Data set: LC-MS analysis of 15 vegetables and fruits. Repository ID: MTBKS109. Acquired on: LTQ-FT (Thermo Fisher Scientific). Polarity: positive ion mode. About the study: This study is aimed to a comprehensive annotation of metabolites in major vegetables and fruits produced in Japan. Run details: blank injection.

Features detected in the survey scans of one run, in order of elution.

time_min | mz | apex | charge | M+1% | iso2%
69.23 | 324.207 | 1.0e4 | - | - | -
69.46 | 391.284 | 9.8e3 | 1 | 30 | -
70.25 | 327.271 | 9.8e3 | - | - | -
70.55 | 324.207 | 1.1e4 | 1 | 21 | -
70.59 | 228.196 | 2.7e4 | 1 | 14 | -
70.66 | 228.195 | 1.5e4 | 1 | 11 | -
70.66 | 324.207 | 8.9e3 | 1 | 25 | -
70.70 | 327.271 | 1.2e4 | - | - | -
71.26 | 341.250 | 1.4e4 | - | - | -
71.30 | 327.271 | 1.3e4 | - | - | -
71.64 | 391.284 | 8.9e3 | 1 | 32 | -
71.86 | 343.266 | 1.4e4 | - | - | -
71.94 | 324.207 | 1.1e4 | 1 | 19 | -
72.09 | 341.250 | 1.7e4 | 1 | 16 | 4
72.17 | 327.271 | 1.3e4 | - | - | -
72.20 | 324.207 | 9.8e3 | - | - | -
72.28 | 341.250 | 1.6e4 | - | - | -
72.39 | 249.206 | 9.2e3 | - | - | -
72.43 | 327.271 | 1.3e4 | - | - | -
72.58 | 249.206 | 1.9e4 | - | - | -
72.58 | 249.204 | 8.7e3 | - | - | -
72.65 | 432.238 | 1.5e4 | 1 | 15 | -
72.65 | 271.187 | 1.0e4 | 1 | 20 | -
72.69 | 404.206 | 1.6e5 | 1 | 20 | 2
72.69 | 387.180 | 1.5e5 | 1 | 20 | 2
72.69 | 790.380 | 6.7e4 | 1 | 46 | 14
72.69 | 418.222 | 4.4e4 | 1 | 23 | -
72.69 | 409.162 | 2.7e4 | 1 | 22 | -
72.69 | 811.309 | 8.5e3 | 1 | 56 | -
72.73 | 249.206 | 3.0e4 | 1 | 13 | -
72.73 | 327.271 | 1.4e4 | - | - | -
72.77 | 425.136 | 1.2e4 | 1 | 24 | -
72.77 | 613.745 | 8.4e3 | - | - | -
72.84 | 324.207 | 1.0e4 | - | - | -
72.88 | 249.206 | 2.7e4 | - | - | -
72.91 | 341.250 | 1.6e4 | - | - | -
72.91 | 271.188 | 1.3e4 | 1 | 18 | -
73.02 | 324.207 | 1.0e4 | 1 | 20 | -
73.21 | 253.079 | 1.6e4 | - | - | -
73.28 | 581.415 | 4.3e4 | - | - | -
73.28 | 341.250 | 1.2e4 | - | - | -
73.31 | 613.724 | 5.5e4 | - | - | -
73.31 | 441.903 | 1.0e4 | - | - | -
73.31 | 441.875 | 9.5e3 | - | - | -
73.35 | 526.046 | 4.8e4 | - | - | -
73.35 | 690.434 | 4.5e4 | - | - | -
73.35 | 441.883 | 2.7e4 | - | - | -
73.38 | 253.085 | 8.8e6 | 1 | 1 | -
73.38 | 581.441 | 8.0e4 | - | - | -
73.38 | 480.322 | 4.8e4 | - | - | -
73.38 | 380.945 | 2.4e4 | - | - | -
73.38 | 315.640 | 1.7e4 | - | - | -
73.42 | 613.742 | 7.9e4 | - | - | -
73.42 | 526.068 | 7.5e4 | - | - | -
73.42 | 649.844 | 6.8e4 | - | - | -
73.42 | 552.372 | 6.6e4 | - | - | -
73.42 | 690.456 | 6.3e4 | - | - | -
73.42 | 736.484 | 4.4e4 | - | - | -
73.42 | 532.123 | 4.1e4 | - | - | -
73.42 | 441.898 | 4.0e4 | - | - | -
73.42 | 409.167 | 4.0e4 | - | - | -
73.42 | 840.141 | 3.9e4 | - | - | -
73.42 | 849.786 | 3.7e4 | - | - | -
73.42 | 380.949 | 3.6e4 | - | - | -
73.42 | 502.157 | 3.5e4 | - | - | -
73.42 | 920.596 | 3.1e4 | - | - | -
73.42 | 255.562 | 2.4e4 | - | - | -
73.42 | 334.776 | 1.7e4 | - | - | -
73.42 | 255.569 | 1.5e4 | - | - | -
73.42 | 253.125 | 1.0e4 | - | - | -
73.42 | 253.069 | 9.7e3 | - | - | -
73.45 | 610.566 | 1.0e5 | - | - | -
73.45 | 613.689 | 9.8e4 | - | - | -
73.45 | 613.731 | 9.1e4 | - | - | -
73.45 | 649.830 | 8.7e4 | - | - | -
73.45 | 846.066 | 6.9e4 | - | - | -
73.45 | 1122.355 | 5.5e4 | - | - | -
73.45 | 736.469 | 5.3e4 | - | - | -
73.45 | 480.326 | 5.1e4 | - | - | -
73.45 | 595.060 | 4.8e4 | 1 | 47 | -
73.45 | 1125.866 | 4.7e4 | - | - | -
73.45 | 441.888 | 3.9e4 | - | - | -
73.45 | 409.156 | 3.5e4 | - | - | -
73.45 | 747.862 | 3.2e4 | - | - | -
73.45 | 380.939 | 2.9e4 | - | - | -
73.45 | 480.299 | 2.9e4 | - | - | -
73.45 | 250.656 | 2.7e4 | - | - | -
73.45 | 615.438 | 2.6e4 | - | - | -
73.45 | 613.707 | 2.6e4 | 3 | 78 | -
73.45 | 1129.399 | 2.6e4 | - | - | -
73.45 | 649.809 | 2.5e4 | - | - | -
73.45 | 676.171 | 2.5e4 | - | - | -
73.45 | 676.594 | 2.4e4 | - | - | -
73.45 | 671.544 | 2.4e4 | - | - | -
73.45 | 674.059 | 2.4e4 | - | - | -
73.45 | 559.449 | 2.2e4 | - | - | -
73.45 | 356.370 | 2.0e4 | - | - | -
73.45 | 674.269 | 1.9e4 | - | - | -
73.45 | 672.799 | 1.9e4 | - | - | -
73.45 | 250.649 | 1.8e4 | - | - | -
